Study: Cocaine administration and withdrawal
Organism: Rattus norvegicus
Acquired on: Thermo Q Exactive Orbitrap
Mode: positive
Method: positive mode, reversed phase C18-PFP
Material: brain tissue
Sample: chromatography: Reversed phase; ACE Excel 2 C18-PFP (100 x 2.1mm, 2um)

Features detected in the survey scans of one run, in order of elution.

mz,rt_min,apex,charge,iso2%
584.1,4.54,4.3e4,-,-
186.9,4.55,1.0e5,-,-
956.3,4.55,5.4e4,-,-
772.5,4.55,3.4e4,-,-
585.1,4.55,2.8e4,-,-
566.9,4.55,2.7e4,-,-
821.9,4.56,4.5e4,-,-
926.0,4.56,3.3e4,-,-
909.1,4.56,2.9e4,-,-
596.2,4.56,2.7e4,-,-
408.3,4.56,7.4e4,1,11
989.7,4.56,6.3e4,-,-
888.5,4.56,5.4e4,-,-
586.5,4.56,3.3e4,-,-
591.2,4.56,2.9e4,1,-
907.2,4.56,2.9e4,-,-
894.9,4.56,2.7e4,-,-
198.2,4.57,1.1e5,-,-
593.3,4.57,4.2e4,-,-
601.8,4.57,4.1e4,-,-
194.6,4.58,3.5e4,-,-
940.0,4.58,3.3e4,1,-
608.4,4.58,3.3e4,-,-
848.5,4.58,3.0e4,-,-
617.2,4.58,3.5e4,-,-
608.9,4.58,3.1e4,-,-
919.5,4.58,2.7e4,-,-
317.3,4.59,3.2e4,1,-
223.1,4.60,8.4e4,-,-
876.3,4.61,5.2e4,-,-
615.6,4.61,3.4e4,-,-
179.1,4.62,2.9e4,-,-
533.1,4.63,4.0e4,1,-
208.8,4.64,2.8e4,-,-
541.8,4.65,3.5e4,1,-
204.9,4.65,4.9e4,-,-
545.0,4.65,3.0e4,-,-
559.4,4.66,6.7e4,1,-
558.6,4.66,3.2e4,-,-
164.6,4.67,3.5e4,-,-
